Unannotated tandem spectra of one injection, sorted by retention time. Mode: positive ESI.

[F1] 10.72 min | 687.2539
peak 226.9524 / 23 | peak 271.0776 / 64 | peak 320.8817 / 18 | peak 509.1917 / 38 | peak 510.1966 / 29 | peak 527.2054 / 90 | peak 529.2184 / 24 | peak 541.2175 / 20 | peak 542.2272 / 85 | peak 543.2198 / 45 | peak 550.7469 / 19 | peak 561.2909 / 25 | peak 587.2648 / 22 | peak 599.2632 / 36 | peak 615.2935 / 19 | peak 641.2827 / 27 | peak 642.2816 / 69 | peak 643.2866 / 62 | peak 644.2996 / 30 | peak 683.4348 / 100 | peak 684.4345 / 55 | peak 685.4367 / 44

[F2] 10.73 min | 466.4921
peak 149.0473 / 39 | peak 156.0726 / 35 | peak 158.9666 / 50 | peak 226.9536 / 100 | peak 232.1314 / 49 | peak 242.2820 / 36 | peak 265.9615 / 60 | peak 266.9611 / 43 | peak 271.3162 / 45 | peak 295.1852 / 43 | peak 301.0566 / 47 | peak 332.8151 / 35 | peak 337.1567 / 38 | peak 353.1609 / 35 | peak 361.2359 / 35 | peak 419.3166 / 39 | peak 463.1933 / 38 | peak 463.2944 / 95 | peak 463.7725 / 72 | peak 464.2304 / 45 | peak 464.3111 / 56 | peak 464.3676 / 39

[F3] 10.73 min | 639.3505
peak 215.1472 / 56 | peak 231.1047 / 48 | peak 232.9902 / 47 | peak 239.9582 / 45 | peak 265.9610 / 55 | peak 283.2719 / 47 | peak 311.2951 / 91 | peak 316.3208 / 68 | peak 344.1648 / 49 | peak 363.9384 / 47 | peak 432.9355 / 44 | peak 441.3122 / 51 | peak 445.2367 / 62 | peak 449.3319 / 52 | peak 457.2719 / 45 | peak 550.4854 / 48 | peak 569.3146 / 90 | peak 570.3179 / 85 | peak 572.8157 / 47 | peak 573.3398 / 100 | peak 629.9569 / 45 | peak 637.4814 / 57

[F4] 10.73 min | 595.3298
peak 158.9616 / 31 | peak 173.0862 / 41 | peak 175.1089 / 38 | peak 184.8880 / 64 | peak 226.9498 / 50 | peak 256.9573 / 34 | peak 296.9994 / 34 | peak 347.1691 / 34 | peak 420.8718 / 37 | peak 422.2325 / 36 | peak 430.9173 / 36 | peak 441.3025 / 58 | peak 456.3107 / 75 | peak 459.9611 / 34 | peak 483.2314 / 33 | peak 490.3090 / 36 | peak 511.2160 / 31 | peak 525.2854 / 100 | peak 526.2844 / 34 | peak 570.7980 / 47 | peak 592.3807 / 34 | peak 593.3513 / 51

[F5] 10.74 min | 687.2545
peak 158.9626 / 22 | peak 172.0621 / 14 | peak 226.9458 / 25 | peak 271.0779 / 27 | peak 294.9398 / 18 | peak 306.8922 / 17 | peak 483.2117 / 17 | peak 509.1952 / 22 | peak 510.1920 / 27 | peak 527.2012 / 100 | peak 542.2246 / 64 | peak 543.2377 / 39 | peak 544.2292 / 19 | peak 559.2596 / 17 | peak 602.2715 / 16 | peak 641.2755 / 25 | peak 642.2753 / 53 | peak 643.2921 / 78 | peak 644.2911 / 17 | peak 683.4237 / 86 | peak 684.4343 / 53 | peak 685.4351 / 24

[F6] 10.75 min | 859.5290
peak 226.9501 / 7 | peak 315.1529 / 3 | peak 362.9256 / 2 | peak 441.2954 / 100 | peak 442.2988 / 31 | peak 443.2982 / 7 | peak 859.5378 / 11

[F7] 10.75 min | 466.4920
peak 128.1543 / 24 | peak 149.0205 / 43 | peak 155.0615 / 21 | peak 156.1438 / 20 | peak 172.1091 / 23 | peak 214.2606 / 24 | peak 226.9503 / 28 | peak 230.9805 / 24 | peak 265.9569 / 36 | peak 266.9251 / 19 | peak 266.9673 / 25 | peak 275.1680 / 27 | peak 303.0658 / 21 | peak 329.2448 / 20 | peak 398.9868 / 23 | peak 401.0924 / 20 | peak 405.8332 / 20 | peak 427.2670 / 34 | peak 463.2797 / 100 | peak 463.7757 / 39 | peak 464.2989 / 77 | peak 464.7790 / 23

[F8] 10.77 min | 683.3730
peak 122.0692 / 15 | peak 158.9642 / 14 | peak 226.9501 / 13 | peak 240.9675 / 13 | peak 263.1608 / 13 | peak 269.0136 / 13 | peak 352.8956 / 15 | peak 478.8844 / 19 | peak 503.2406 / 26 | peak 504.2420 / 26 | peak 542.2286 / 14 | peak 550.2814 / 22 | peak 550.3145 / 24 | peak 575.2595 / 15 | peak 593.2747 / 55 | peak 594.2702 / 23 | peak 613.3335 / 15 | peak 635.2827 / 15 | peak 642.2966 / 16 | peak 643.2682 / 16 | peak 681.3255 / 100 | peak 681.4203 / 16

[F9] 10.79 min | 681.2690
peak 226.9473 / 7 | peak 479.2423 / 7 | peak 481.2687 / 6 | peak 503.2394 / 34 | peak 504.2466 / 9 | peak 505.2404 / 6 | peak 506.2527 / 9 | peak 549.2817 / 43 | peak 550.2851 / 9 | peak 551.2891 / 10 | peak 553.5286 / 7 | peak 565.2698 / 6 | peak 593.2747 / 100 | peak 594.2759 / 33 | peak 595.2727 / 17 | peak 607.2828 / 12 | peak 609.2931 / 5 | peak 613.3397 / 6 | peak 622.3176 / 6 | peak 635.2823 / 10 | peak 678.4827 / 15 | peak 679.5092 / 6

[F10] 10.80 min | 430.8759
peak 90.9722 / 6 | peak 129.9992 / 5 | peak 158.9625 / 16 | peak 196.8599 / 5 | peak 221.9664 / 7 | peak 226.9504 / 100 | peak 227.9556 / 18 | peak 228.9735 / 7 | peak 257.0879 / 6 | peak 286.8230 / 8 | peak 294.9477 / 6 | peak 311.2960 / 6 | peak 362.9320 / 5 | peak 363.1064 / 6 | peak 375.1845 / 6 | peak 388.8638 / 6 | peak 415.2481 / 5 | peak 428.2242 / 7 | peak 428.2883 / 6 | peak 428.4705 / 6 | peak 429.2763 / 14 | peak 429.3159 / 23

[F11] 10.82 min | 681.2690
peak 226.9553 / 13 | peak 252.8740 / 13 | peak 441.2967 / 11 | peak 479.2403 / 11 | peak 492.2122 / 10 | peak 498.8895 / 9 | peak 503.2429 / 36 | peak 504.2463 / 15 | peak 549.2822 / 44 | peak 551.2811 / 10 | peak 565.2876 / 9 | peak 576.2756 / 20 | peak 593.2720 / 100 | peak 594.2788 / 25 | peak 595.2858 / 16 | peak 607.2848 / 10 | peak 613.3344 / 10 | peak 635.2751 / 19 | peak 636.2771 / 12 | peak 677.4794 / 11 | peak 678.4833 / 13 | peak 679.4706 / 16

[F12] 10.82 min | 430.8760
peak 90.9740 / 7 | peak 106.9325 / 4 | peak 133.1010 / 4 | peak 156.9903 / 4 | peak 158.9639 / 14 | peak 158.9914 / 6 | peak 164.0878 / 4 | peak 165.0375 / 6 | peak 226.9530 / 100 | peak 235.7683 / 4 | peak 243.9416 / 4 | peak 293.1837 / 6 | peak 294.9364 / 4 | peak 311.2903 / 5 | peak 313.3154 / 5 | peak 365.1034 / 5 | peak 403.1335 / 6 | peak 415.2396 / 13 | peak 428.2862 / 5 | peak 429.1879 / 4 | peak 429.2799 / 10 | peak 429.3182 / 19

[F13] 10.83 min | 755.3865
peak 158.9618 / 4 | peak 226.9532 / 9 | peak 258.0362 / 3 | peak 295.9400 / 3 | peak 307.9665 / 3 | peak 394.9081 / 3 | peak 446.9381 / 3 | peak 566.7769 / 3 | peak 654.3138 / 4 | peak 656.3240 / 4 | peak 695.3528 / 7 | peak 696.3467 / 6 | peak 697.3494 / 4 | peak 709.3759 / 4 | peak 709.9735 / 4 | peak 710.3800 / 54 | peak 711.3776 / 100 | peak 712.3790 / 74 | peak 713.3815 / 24 | peak 714.3821 / 7 | peak 718.4539 / 3 | peak 752.3967 / 4

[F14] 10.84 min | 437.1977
peak 148.9575 / 53 | peak 184.8894 / 91 | peak 193.1946 / 57 | peak 252.8813 / 48 | peak 284.2946 / 61 | peak 284.8519 / 48 | peak 298.8552 / 48 | peak 300.9636 / 69 | peak 301.0464 / 69 | peak 320.8590 / 69 | peak 321.8523 / 45 | peak 369.2112 / 52 | peak 371.1524 / 46 | peak 387.9741 / 55 | peak 388.8448 / 83 | peak 394.9946 / 53 | peak 397.2760 / 52 | peak 434.2203 / 49 | peak 434.3716 / 49 | peak 435.1941 / 53 | peak 435.2251 / 61 | peak 435.3688 / 100

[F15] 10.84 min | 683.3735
peak 136.1074 / 18 | peak 158.9579 / 30 | peak 185.0884 / 18 | peak 207.0318 / 18 | peak 223.0384 / 20 | peak 227.9632 / 21 | peak 229.0643 / 18 | peak 344.8705 / 18 | peak 346.7986 / 18 | peak 357.2605 / 21 | peak 466.1321 / 22 | peak 469.9121 / 21 | peak 503.2394 / 21 | peak 549.2843 / 40 | peak 575.2701 / 18 | peak 593.2758 / 100 | peak 594.2758 / 28 | peak 595.2725 / 19 | peak 609.3060 / 18 | peak 621.3162 / 19 | peak 681.3264 / 68 | peak 681.4183 / 18

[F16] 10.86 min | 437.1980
peak 155.1512 / 56 | peak 173.0691 / 54 | peak 184.8875 / 92 | peak 188.0951 / 51 | peak 235.9679 / 60 | peak 252.8790 / 56 | peak 265.9708 / 64 | peak 300.9623 / 100 | peak 303.8363 / 59 | peak 315.1487 / 88 | peak 320.8609 / 65 | peak 321.8777 / 60 | peak 357.2781 / 59 | peak 358.2698 / 73 | peak 361.2669 / 65 | peak 367.2374 / 55 | peak 372.1777 / 62 | peak 391.2192 / 56 | peak 406.2233 / 62 | peak 434.2021 / 60 | peak 434.2883 / 87 | peak 435.2416 / 97

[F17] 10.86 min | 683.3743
peak 90.9819 / 24 | peak 130.0019 / 31 | peak 150.1332 / 24 | peak 269.2262 / 32 | peak 274.9774 / 23 | peak 303.1466 / 27 | peak 391.0421 / 28 | peak 406.1311 / 30 | peak 430.9114 / 42 | peak 503.2457 / 51 | peak 515.9097 / 26 | peak 537.2009 / 27 | peak 549.2756 / 31 | peak 573.2456 / 26 | peak 592.2545 / 30 | peak 593.2730 / 90 | peak 594.2777 / 51 | peak 597.3313 / 29 | peak 607.3239 / 30 | peak 613.3442 / 43 | peak 681.3260 / 100 | peak 681.4135 / 25

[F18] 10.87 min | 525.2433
peak 108.0781 / 25 | peak 158.9619 / 18 | peak 184.8864 / 29 | peak 217.0815 / 17 | peak 254.2916 / 15 | peak 261.1409 / 14 | peak 271.3233 / 14 | peak 320.8626 / 36 | peak 388.8610 / 23 | peak 401.9390 / 14 | peak 455.2946 / 24 | peak 457.2941 / 15 | peak 457.8518 / 14 | peak 469.2357 / 14 | peak 480.4933 / 15 | peak 480.7638 / 17 | peak 505.4425 / 14 | peak 522.3667 / 14 | peak 522.5978 / 100 | peak 523.3105 / 17 | peak 523.3958 / 24 | peak 523.5977 / 46

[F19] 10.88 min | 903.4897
peak 159.9671 / 9 | peak 226.9512 / 100 | peak 357.2836 / 10 | peak 362.9308 / 11 | peak 364.9262 / 10 | peak 387.8884 / 10 | peak 412.9977 / 10 | peak 424.0919 / 9 | peak 430.9148 / 14 | peak 441.2972 / 9 | peak 480.5426 / 9 | peak 481.5538 / 28 | peak 493.2484 / 10 | peak 498.9031 / 13 | peak 500.9160 / 9 | peak 506.0333 / 9 | peak 566.9027 / 15 | peak 634.8754 / 12 | peak 666.2801 / 9 | peak 702.8680 / 26 | peak 770.8504 / 13 | peak 892.7413 / 10

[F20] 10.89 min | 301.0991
peak 140.9155 / 52 | peak 148.9769 / 52 | peak 184.8854 / 100 | peak 212.2383 / 70 | peak 234.9232 / 49 | peak 243.1161 / 55 | peak 258.2798 / 58 | peak 259.1280 / 62 | peak 263.9749 / 59 | peak 267.1856 / 89 | peak 283.1615 / 52 | peak 299.1537 / 62 | peak 299.2107 / 56

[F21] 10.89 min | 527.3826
peak 111.0462 / 12 | peak 122.1000 / 8 | peak 184.8880 / 13 | peak 186.8986 / 12 | peak 226.9584 / 32 | peak 254.1357 / 8 | peak 313.1752 / 8 | peak 320.8646 / 9 | peak 321.8701 / 7 | peak 348.1229 / 9 | peak 388.8561 / 9 | peak 390.3334 / 8 | peak 405.0123 / 7 | peak 436.4915 / 8 | peak 457.2763 / 10 | peak 489.9743 / 9 | peak 492.0028 / 8 | peak 522.7908 / 8 | peak 524.6063 / 8 | peak 525.2869 / 100 | peak 525.3830 / 8 | peak 525.8657 / 10

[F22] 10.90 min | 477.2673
peak 127.1472 / 56 | peak 130.0834 / 62 | peak 167.0097 / 48 | peak 177.1161 / 68 | peak 181.1539 / 48 | peak 216.0532 / 62 | peak 242.2837 / 52 | peak 246.0322 / 51 | peak 252.0493 / 50 | peak 271.0050 / 62 | peak 271.9756 / 57 | peak 371.2405 / 58 | peak 441.3069 / 50 | peak 441.7585 / 62 | peak 459.2707 / 94 | peak 460.2899 / 52 | peak 470.2356 / 49 | peak 474.2618 / 48 | peak 474.3267 / 69 | peak 475.2672 / 87 | peak 475.3311 / 77 | peak 477.2732 / 100

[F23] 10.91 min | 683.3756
peak 158.9614 / 61 | peak 174.9431 / 48 | peak 175.9606 / 50 | peak 227.0867 / 44 | peak 227.1976 / 45 | peak 257.1042 / 53 | peak 296.9446 / 47 | peak 297.0852 / 48 | peak 314.6985 / 51 | peak 359.2229 / 45 | peak 359.9890 / 55 | peak 362.9325 / 47 | peak 415.4921 / 47 | peak 459.9698 / 49 | peak 548.9692 / 49 | peak 567.9254 / 50 | peak 573.5211 / 64 | peak 591.2757 / 49 | peak 593.2755 / 46 | peak 613.3457 / 100 | peak 681.3307 / 54 | peak 681.4061 / 62

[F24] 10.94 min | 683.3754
peak 141.0788 / 42 | peak 162.9585 / 41 | peak 226.9516 / 100 | peak 236.0596 / 36 | peak 239.9587 / 39 | peak 259.1188 / 40 | peak 297.2846 / 35 | peak 339.1591 / 35 | peak 339.2178 / 41 | peak 341.1154 / 34 | peak 362.9266 / 54 | peak 371.1682 / 35 | peak 441.2922 / 35 | peak 486.7910 / 37 | peak 588.2850 / 35 | peak 593.2710 / 40 | peak 594.2854 / 37 | peak 613.3507 / 78 | peak 614.3374 / 35 | peak 663.4526 / 35 | peak 680.4816 / 85 | peak 681.1353 / 50

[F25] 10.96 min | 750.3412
peak 226.9493 / 3 | peak 693.3496 / 6 | peak 694.3500 / 2 | peak 695.3425 / 4 | peak 709.3798 / 100 | peak 710.3825 / 45 | peak 711.3784 / 51 | peak 712.3802 / 21 | peak 713.3831 / 2

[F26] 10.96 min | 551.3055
peak 122.0956 / 69 | peak 130.1688 / 94 | peak 158.9641 / 87 | peak 226.9486 / 100 | peak 265.9281 / 69 | peak 270.3043 / 80 | peak 298.3435 / 64 | peak 383.2025 / 62 | peak 421.8604 / 84 | peak 442.2897 / 98 | peak 449.2222 / 67 | peak 465.2579 / 66 | peak 481.2603 / 73 | peak 485.2809 / 100 | peak 498.8817 / 72 | peak 510.2491 / 72 | peak 533.3267 / 83 | peak 543.4715 / 94 | peak 548.5617 / 70 | peak 548.8710 / 69 | peak 549.2065 / 66 | peak 549.2876 / 81

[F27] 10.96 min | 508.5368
peak 131.0703 / 18 | peak 188.1030 / 23 | peak 205.1176 / 21 | peak 216.8026 / 18 | peak 230.2523 / 20 | peak 262.0964 / 22 | peak 270.3141 / 18 | peak 284.3481 / 21 | peak 287.1537 / 21 | peak 308.8059 / 18 | peak 319.2298 / 16 | peak 437.1943 / 18 | peak 437.2318 / 39 | peak 441.2983 / 100 | peak 441.3663 / 24 | peak 442.3051 / 48 | peak 453.7805 / 19 | peak 463.2276 / 18 | peak 505.2939 / 17 | peak 505.3412 / 17 | peak 505.4302 / 17 | peak 506.5710 / 25

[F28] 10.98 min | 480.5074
peak 175.1033 / 16 | peak 177.1078 / 11 | peak 184.8876 / 12 | peak 204.9463 / 16 | peak 209.0376 / 10 | peak 273.9872 / 11 | peak 363.9332 / 16 | peak 371.1668 / 16 | peak 399.6983 / 16 | peak 412.4907 / 13 | peak 413.2712 / 12 | peak 432.0986 / 12 | peak 436.0457 / 18 | peak 441.2932 / 100 | peak 442.2979 / 72 | peak 443.3044 / 10 | peak 447.7968 / 10 | peak 477.2471 / 11 | peak 477.2967 / 12 | peak 478.3030 / 10 | peak 478.3286 / 21 | peak 478.7822 / 13

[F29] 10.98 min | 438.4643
peak 132.9885 / 68 | peak 184.1064 / 86 | peak 184.9092 / 79 | peak 185.8820 / 68 | peak 186.0096 / 72 | peak 203.0731 / 95 | peak 214.2546 / 70 | peak 217.1070 / 68 | peak 219.8484 / 72 | peak 241.8605 / 70 | peak 242.2816 / 68 | peak 268.1943 / 68 | peak 273.2794 / 100 | peak 300.9890 / 79 | peak 304.1127 / 91 | peak 313.1393 / 77 | peak 315.1462 / 74 | peak 371.1580 / 72 | peak 381.2137 / 95 | peak 391.1940 / 75 | peak 402.0132 / 82 | peak 436.4531 / 72

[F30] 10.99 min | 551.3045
peak 122.0953 / 96 | peak 127.0370 / 56 | peak 129.9968 / 54 | peak 133.0849 / 50 | peak 156.0765 / 58 | peak 157.1374 / 49 | peak 169.0446 / 60 | peak 177.1104 / 70 | peak 270.2776 / 48 | peak 333.7155 / 79 | peak 401.9334 / 55 | peak 441.4981 / 52 | peak 456.8371 / 49 | peak 466.5435 / 54 | peak 469.9411 / 64 | peak 481.2592 / 79 | peak 482.1855 / 51 | peak 482.2635 / 100 | peak 514.3154 / 60 | peak 535.1196 / 51 | peak 548.3339 / 62 | peak 549.3271 / 62

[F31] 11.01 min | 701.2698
peak 158.9639 / 41 | peak 226.9484 / 59 | peak 227.9542 / 19 | peak 228.9679 / 11 | peak 252.8810 / 11 | peak 271.0739 / 16 | peak 297.2740 / 11 | peak 346.1764 / 18 | peak 362.9265 / 40 | peak 430.9124 / 100 | peak 431.9150 / 16 | peak 498.9002 / 14 | peak 541.2278 / 20 | peak 542.2327 / 12 | peak 556.2371 / 11 | peak 566.8832 / 24 | peak 634.8746 / 18 | peak 656.3039 / 21 | peak 657.3048 / 17 | peak 697.2515 / 12 | peak 697.4243 / 10 | peak 699.4799 / 11

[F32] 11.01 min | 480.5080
peak 150.9705 / 10 | peak 164.9459 / 9 | peak 169.0813 / 8 | peak 184.8881 / 9 | peak 210.1128 / 8 | peak 218.9147 / 7 | peak 242.2829 / 14 | peak 242.9176 / 7 | peak 253.1817 / 8 | peak 256.2665 / 10 | peak 256.3070 / 8 | peak 270.3158 / 8 | peak 287.1472 / 7 | peak 343.9805 / 7 | peak 388.3937 / 7 | peak 425.4119 / 7 | peak 433.3324 / 8 | peak 437.3731 / 8 | peak 441.2968 / 100 | peak 442.3002 / 25 | peak 477.3103 / 12 | peak 477.4962 / 9

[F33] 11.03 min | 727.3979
peak 158.0422 / 48 | peak 158.9715 / 49 | peak 159.9820 / 38 | peak 185.8906 / 59 | peak 216.1351 / 43 | peak 226.9505 / 100 | peak 238.7792 / 47 | peak 290.1503 / 50 | peak 293.2049 / 43 | peak 298.2390 / 40 | peak 327.8782 / 42 | peak 362.9255 / 59 | peak 451.0972 / 51 | peak 501.2183 / 48 | peak 556.8588 / 39 | peak 657.3716 / 39 | peak 661.4031 / 39 | peak 685.4368 / 77 | peak 686.4423 / 75 | peak 698.4501 / 41 | peak 723.5323 / 50 | peak 724.5042 / 67

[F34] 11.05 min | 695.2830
peak 226.9482 / 18 | peak 479.2244 / 10 | peak 503.2456 / 37 | peak 504.2513 / 20 | peak 549.2862 / 52 | peak 550.2910 / 15 | peak 575.2697 / 13 | peak 576.2580 / 11 | peak 577.2664 / 11 | peak 593.2720 / 100 | peak 594.2780 / 61 | peak 595.2793 / 16 | peak 621.3270 / 11 | peak 625.2330 / 10 | peak 636.2237 / 11 | peak 650.2944 / 21 | peak 651.2953 / 11 | peak 659.2627 / 10 | peak 692.5062 / 10 | peak 693.2419 / 71 | peak 693.4770 / 13 | peak 693.5920 / 12

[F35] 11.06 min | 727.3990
peak 184.8897 / 43 | peak 226.9481 / 58 | peak 252.8755 / 41 | peak 270.9843 / 51 | peak 293.1560 / 32 | peak 320.8703 / 35 | peak 379.1992 / 31 | peak 388.8675 / 31 | peak 420.8785 / 28 | peak 423.8109 / 32 | peak 430.8943 / 28 | peak 455.1068 / 37 | peak 456.8415 / 34 | peak 472.9347 / 33 | peak 577.5434 / 30 | peak 616.0123 / 28 | peak 641.6110 / 28 | peak 664.4205 / 45 | peak 685.4280 / 100 | peak 686.4338 / 40 | peak 687.4410 / 50 | peak 724.5091 / 60

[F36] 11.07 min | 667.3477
peak 158.9621 / 25 | peak 226.9468 / 30 | peak 265.9661 / 20 | peak 311.2933 / 13 | peak 362.9220 / 29 | peak 430.9066 / 26 | peak 493.1803 / 33 | peak 494.1929 / 15 | peak 520.1766 / 19 | peak 521.1960 / 14 | peak 537.1959 / 15 | peak 549.2048 / 17 | peak 593.2277 / 79 | peak 593.3035 / 17 | peak 594.2304 / 42 | peak 621.2193 / 39 | peak 622.2238 / 19 | peak 653.2460 / 100 | peak 654.2587 / 14 | peak 657.9272 / 14 | peak 664.4037 / 29 | peak 665.4367 / 15

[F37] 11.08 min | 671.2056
peak 226.9508 / 27 | peak 362.9221 / 22 | peak 401.9303 / 13 | peak 430.9091 / 13 | peak 493.1745 / 15 | peak 507.1911 / 18 | peak 520.1633 / 14 | peak 577.2306 / 15 | peak 583.2431 / 13 | peak 586.2622 / 13 | peak 593.2271 / 85 | peak 594.2285 / 38 | peak 595.2284 / 38 | peak 621.2243 / 41 | peak 622.2372 / 16 | peak 623.2249 / 29 | peak 653.2503 / 100 | peak 654.2545 / 42 | peak 655.2470 / 30 | peak 656.2505 / 22 | peak 667.4008 / 25 | peak 669.3964 / 17

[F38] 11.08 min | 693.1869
peak 226.9488 / 25 | peak 257.0945 / 17 | peak 272.0855 / 21 | peak 503.2424 / 26 | peak 534.2239 / 29 | peak 539.1975 / 20 | peak 549.2849 / 44 | peak 550.2856 / 21 | peak 575.2650 / 17 | peak 581.2411 / 18 | peak 593.2700 / 100 | peak 594.2715 / 48 | peak 598.2462 / 25 | peak 608.2855 / 20 | peak 625.2462 / 46 | peak 633.2181 / 75 | peak 635.2231 / 26 | peak 657.2649 / 19 | peak 675.2313 / 26 | peak 677.2369 / 22 | peak 690.7963 / 23 | peak 691.5078 / 23

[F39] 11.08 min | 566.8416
peak 158.0161 / 11 | peak 158.9614 / 39 | peak 184.8896 / 11 | peak 201.0694 / 11 | peak 226.9514 / 76 | peak 229.0868 / 11 | peak 294.9374 / 17 | peak 295.9376 / 12 | peak 296.8639 / 11 | peak 313.1697 / 12 | peak 328.9218 / 10 | peak 362.9245 / 100 | peak 363.9393 / 11 | peak 430.9104 / 50 | peak 480.5505 / 13 | peak 520.2470 / 11 | peak 529.8181 / 11 | peak 534.2983 / 11 | peak 563.5859 / 12 | peak 563.6379 / 11 | peak 564.5917 / 16 | peak 565.3226 / 22

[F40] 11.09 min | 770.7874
peak 135.0036 / 9 | peak 158.9638 / 25 | peak 179.0270 / 10 | peak 226.9498 / 100 | peak 227.9515 / 16 | peak 243.9468 / 9 | peak 300.9685 / 10 | peak 356.1306 / 10 | peak 361.9376 / 12 | peak 362.9230 / 24 | peak 430.9073 / 24 | peak 431.9174 / 13 | peak 498.8988 / 37 | peak 499.9042 / 14 | peak 527.7634 / 9 | peak 566.8788 / 20 | peak 602.8106 / 10 | peak 605.0260 / 9 | peak 634.2961 / 9 | peak 634.8734 / 72 | peak 702.4003 / 10 | peak 767.5282 / 14

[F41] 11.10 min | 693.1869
peak 184.8953 / 38 | peak 213.0644 / 37 | peak 257.1109 / 49 | peak 265.9595 / 52 | peak 285.8456 / 38 | peak 415.6728 / 38 | peak 420.8839 / 41 | peak 538.1934 / 39 | peak 573.1707 / 62 | peak 576.2820 / 39 | peak 593.2726 / 45 | peak 613.2705 / 42 | peak 617.2904 / 61 | peak 625.2463 / 40 | peak 633.2237 / 100 | peak 634.2166 / 54 | peak 635.2809 / 51 | peak 649.3767 / 39 | peak 675.2439 / 40 | peak 677.2416 / 40 | peak 690.7733 / 59 | peak 691.4308 / 40

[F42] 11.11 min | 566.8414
peak 103.0399 / 10 | peak 145.0985 / 12 | peak 156.1160 / 14 | peak 158.9258 / 10 | peak 158.9632 / 36 | peak 226.9517 / 94 | peak 252.8658 / 10 | peak 293.2547 / 11 | peak 294.9359 / 51 | peak 295.9428 / 11 | peak 295.9805 / 11 | peak 362.9247 / 100 | peak 363.9239 / 27 | peak 430.9108 / 42 | peak 511.5649 / 13 | peak 520.5839 / 10 | peak 525.5449 / 11 | peak 534.3453 / 16 | peak 564.3857 / 15 | peak 564.6129 / 13 | peak 565.2324 / 11 | peak 565.3292 / 13

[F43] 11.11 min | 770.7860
peak 128.9617 / 9 | peak 158.9604 / 15 | peak 200.9598 / 8 | peak 210.1291 / 11 | peak 226.9508 / 100 | peak 227.9529 / 10 | peak 265.9593 / 24 | peak 300.2652 / 10 | peak 362.9248 / 39 | peak 430.9151 / 55 | peak 481.2716 / 9 | peak 498.9033 / 26 | peak 530.8870 / 9 | peak 566.8879 / 27 | peak 605.8947 / 10 | peak 632.9031 / 8 | peak 634.8772 / 28 | peak 701.3898 / 13 | peak 702.6975 / 8 | peak 702.8593 / 14 | peak 768.3754 / 8 | peak 768.8145 / 10

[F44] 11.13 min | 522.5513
peak 149.0955 / 20 | peak 184.8901 / 44 | peak 195.0572 / 15 | peak 214.2719 / 21 | peak 261.1333 / 16 | peak 312.3367 / 16 | peak 320.8622 / 35 | peak 385.2377 / 16 | peak 388.8489 / 21 | peak 409.8755 / 17 | peak 442.3010 / 16 | peak 455.1837 / 17 | peak 455.3128 / 100 | peak 456.3103 / 20 | peak 457.3353 / 19 | peak 476.4993 / 15 | peak 480.5233 / 39 | peak 480.5827 / 16 | peak 519.1962 / 16 | peak 519.3391 / 17 | peak 519.8339 / 17 | peak 520.5842 / 31

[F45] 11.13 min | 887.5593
peak 168.0189 / 13 | peak 226.9523 / 37 | peak 325.0509 / 9 | peak 331.1644 / 10 | peak 361.1290 / 10 | peak 455.3109 / 100 | peak 455.4469 / 10 | peak 456.3183 / 52 | peak 457.3117 / 22 | peak 466.5240 / 11 | peak 491.9218 / 11 | peak 498.9041 / 12 | peak 524.8280 / 14 | peak 549.2473 / 16 | peak 593.2644 / 9 | peak 609.2749 / 14 | peak 782.8359 / 9 | peak 815.5203 / 14 | peak 838.8719 / 10 | peak 843.2697 / 10 | peak 885.5629 / 10 | peak 887.5677 / 22

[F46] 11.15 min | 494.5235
peak 90.9778 / 7 | peak 158.9637 / 9 | peak 205.1542 / 9 | peak 226.9499 / 84 | peak 233.7954 / 8 | peak 242.2754 / 13 | peak 294.9402 / 13 | peak 362.9261 / 13 | peak 382.8044 / 8 | peak 408.3582 / 8 | peak 411.1458 / 8 | peak 455.3115 / 100 | peak 456.3157 / 14 | peak 457.1223 / 7 | peak 463.2709 / 13 | peak 463.7750 / 8 | peak 471.8007 / 7 | peak 491.2469 / 14 | peak 491.2964 / 18 | peak 492.2636 / 8 | peak 492.5485 / 21 | peak 492.8008 / 8

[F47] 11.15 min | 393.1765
peak 129.9945 / 55 | peak 158.9658 / 100 | peak 165.0067 / 39 | peak 207.0914 / 44 | peak 211.9450 / 52 | peak 226.9547 / 43 | peak 296.9713 / 36 | peak 316.0795 / 37 | peak 316.2953 / 44 | peak 335.1930 / 41 | peak 391.1663 / 37

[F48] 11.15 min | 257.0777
peak 129.9877 / 100 | peak 160.1301 / 75 | peak 168.0912 / 72 | peak 189.0877 / 72 | peak 190.9023 / 70 | peak 190.9655 / 98 | peak 195.1295 / 98 | peak 240.1674 / 94 | peak 255.1893 / 77

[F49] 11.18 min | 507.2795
peak 139.0739 / 32 | peak 184.8891 / 35 | peak 226.9494 / 34 | peak 243.1295 / 60 | peak 257.2791 / 30 | peak 270.3117 / 30 | peak 283.1742 / 38 | peak 288.1386 / 35 | peak 289.9115 / 32 | peak 371.1535 / 48 | peak 406.2177 / 35 | peak 437.1910 / 37 | peak 437.2365 / 77 | peak 437.2898 / 35 | peak 441.2968 / 100 | peak 441.7657 / 37 | peak 459.2178 / 37 | peak 492.5402 / 32 | peak 504.1841 / 44 | peak 505.1855 / 33 | peak 505.3032 / 44 | peak 505.4189 / 74

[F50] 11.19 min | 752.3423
peak 158.9628 / 17 | peak 175.1086 / 8 | peak 226.9546 / 15 | peak 352.9055 / 6 | peak 456.8498 / 7 | peak 498.8959 / 7 | peak 545.8622 / 7 | peak 562.3699 / 7 | peak 582.7161 / 6 | peak 583.8793 / 6 | peak 653.3157 / 7 | peak 654.3064 / 6 | peak 669.9449 / 6 | peak 693.3495 / 9 | peak 694.3503 / 7 | peak 695.3403 / 10 | peak 709.3792 / 100 | peak 710.3809 / 33 | peak 711.3811 / 53 | peak 712.3803 / 32 | peak 749.5233 / 7 | peak 750.5139 / 10

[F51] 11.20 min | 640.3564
peak 158.9669 / 65 | peak 184.8903 / 46 | peak 209.0462 / 65 | peak 215.0900 / 54 | peak 226.9482 / 100 | peak 226.9751 / 51 | peak 265.1752 / 49 | peak 265.9624 / 66 | peak 283.2595 / 44 | peak 285.0090 / 45 | peak 297.2080 / 47 | peak 312.3052 / 49 | peak 357.1881 / 44 | peak 435.0904 / 45 | peak 504.8724 / 46 | peak 569.3204 / 71 | peak 571.3180 / 58 | peak 592.3538 / 46 | peak 637.4021 / 61 | peak 637.5047 / 47 | peak 637.6324 / 46 | peak 638.6201 / 52

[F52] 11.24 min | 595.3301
peak 133.9842 / 44 | peak 184.8878 / 67 | peak 208.0981 / 51 | peak 226.9527 / 100 | peak 232.1131 / 54 | peak 252.8733 / 76 | peak 256.9157 / 58 | peak 282.3093 / 47 | peak 283.1880 / 46 | peak 283.2629 / 45 | peak 285.0565 / 49 | peak 331.1724 / 45 | peak 361.2130 / 52 | peak 456.3085 / 51 | peak 458.9626 / 47 | peak 482.5139 / 46 | peak 525.2274 / 45 | peak 525.2810 / 78 | peak 526.2841 / 57 | peak 563.8536 / 52 | peak 592.6674 / 67 | peak 593.3845 / 46

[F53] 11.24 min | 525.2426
peak 94.0616 / 15 | peak 253.8944 / 15 | peak 255.9374 / 13 | peak 291.1636 / 16 | peak 315.2668 / 11 | peak 388.8471 / 22 | peak 391.1119 / 12 | peak 392.9441 / 12 | peak 455.0827 / 14 | peak 455.3125 / 46 | peak 456.3101 / 14 | peak 480.5177 / 45 | peak 481.5147 / 24 | peak 482.5209 / 22 | peak 483.3579 / 13 | peak 518.3224 / 12 | peak 522.1761 / 12 | peak 522.5921 / 100 | peak 523.2581 / 19 | peak 523.3455 / 16 | peak 523.3774 / 14 | peak 523.5941 / 47

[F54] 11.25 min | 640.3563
peak 129.9902 / 36 | peak 156.0792 / 86 | peak 158.9626 / 58 | peak 173.1524 / 42 | peak 199.0973 / 39 | peak 226.9498 / 94 | peak 230.1073 / 41 | peak 261.1306 / 36 | peak 265.9621 / 76 | peak 267.9731 / 40 | peak 268.9676 / 36 | peak 271.1555 / 43 | peak 283.2590 / 100 | peak 371.2172 / 42 | peak 372.1687 / 37 | peak 404.9077 / 47 | peak 438.5016 / 39 | peak 462.7906 / 45 | peak 473.2348 / 37 | peak 554.2969 / 39 | peak 569.3193 / 89 | peak 623.3757 / 39

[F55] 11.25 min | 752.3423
peak 109.1002 / 7 | peak 129.9879 / 8 | peak 158.9670 / 8 | peak 226.9528 / 28 | peak 279.2069 / 8 | peak 311.9330 / 6 | peak 359.3017 / 7 | peak 404.9278 / 8 | peak 430.9197 / 13 | peak 483.2880 / 8 | peak 498.9080 / 6 | peak 510.7928 / 7 | peak 519.3288 / 7 | peak 521.2261 / 6 | peak 653.3202 / 7 | peak 693.3467 / 7 | peak 695.3399 / 7 | peak 696.3409 / 7 | peak 709.3782 / 100 | peak 710.3819 / 36 | peak 711.3735 / 48 | peak 712.3846 / 23

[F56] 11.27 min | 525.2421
peak 133.0806 / 13 | peak 133.1035 / 22 | peak 158.9642 / 12 | peak 184.8861 / 16 | peak 189.0841 / 14 | peak 226.9456 / 12 | peak 309.1557 / 16 | peak 321.8807 / 15 | peak 446.9937 / 15 | peak 455.3110 / 46 | peak 456.8445 / 13 | peak 459.9056 / 17 | peak 465.2171 / 13 | peak 480.5132 / 100 | peak 481.5129 / 59 | peak 518.8439 / 13 | peak 521.6991 / 13 | peak 522.5907 / 88 | peak 523.3049 / 17 | peak 523.3777 / 17 | peak 523.4096 / 15 | peak 523.5956 / 40

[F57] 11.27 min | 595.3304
peak 102.0569 / 50 | peak 159.0168 / 51 | peak 173.0804 / 43 | peak 197.9730 / 41 | peak 199.0974 / 41 | peak 226.9482 / 43 | peak 232.1254 / 38 | peak 244.1317 / 44 | peak 252.8767 / 55 | peak 268.2991 / 53 | peak 284.3045 / 38 | peak 294.9623 / 50 | peak 349.1780 / 41 | peak 388.8469 / 78 | peak 430.9125 / 42 | peak 463.2619 / 39 | peak 511.5715 / 37 | peak 524.8401 / 37 | peak 525.2887 / 94 | peak 526.2863 / 66 | peak 592.8541 / 38 | peak 593.3603 / 100

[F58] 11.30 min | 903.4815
peak 95.0854 / 10 | peak 226.9520 / 100 | peak 292.2411 / 10 | peak 294.9348 / 18 | peak 304.9727 / 10 | peak 357.9677 / 10 | peak 362.9306 / 25 | peak 378.8982 / 9 | peak 396.9187 / 9 | peak 430.9211 / 13 | peak 447.8270 / 10 | peak 455.3195 / 14 | peak 456.3131 / 9 | peak 481.5623 / 10 | peak 498.9008 / 10 | peak 510.8334 / 10 | peak 566.8823 / 17 | peak 702.8546 / 19 | peak 768.8692 / 9 | peak 770.8484 / 14 | peak 901.6040 / 11 | peak 901.6440 / 9

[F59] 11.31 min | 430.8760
peak 90.9756 / 5 | peak 149.0201 / 5 | peak 150.1251 / 5 | peak 158.9623 / 29 | peak 184.8901 / 9 | peak 226.9504 / 100 | peak 227.9598 / 16 | peak 231.0979 / 6 | peak 305.7456 / 7 | peak 311.2909 / 7 | peak 317.0813 / 6 | peak 317.2231 / 5 | peak 318.8875 / 6 | peak 343.1935 / 6 | peak 356.1505 / 5 | peak 363.9252 / 6 | peak 389.1024 / 7 | peak 428.2101 / 7 | peak 428.2643 / 8 | peak 428.7292 / 6 | peak 429.2564 / 6 | peak 429.3171 / 30

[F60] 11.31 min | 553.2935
peak 107.0868 / 4 | peak 123.0977 / 4 | peak 126.0608 / 4 | peak 158.9586 / 4 | peak 215.0882 / 6 | peak 228.9550 / 5 | peak 297.3347 / 4 | peak 348.9055 / 5 | peak 352.9055 / 4 | peak 385.1673 / 4 | peak 441.2182 / 7 | peak 492.5530 / 5 | peak 497.2772 / 100 | peak 498.2314 / 4 | peak 498.2830 / 34 | peak 499.2798 / 6 | peak 500.2832 / 4 | peak 509.6722 / 4 | peak 550.6260 / 4 | peak 551.2501 / 4 | peak 551.3510 / 28 | peak 551.6284 / 7

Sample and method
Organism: Cyanobacteria
MS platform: maXis
Preparation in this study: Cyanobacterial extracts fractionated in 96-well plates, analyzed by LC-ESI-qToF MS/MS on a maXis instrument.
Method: LC-ESI-qToF MS/MS, maXis
Study: Cyanobacteria
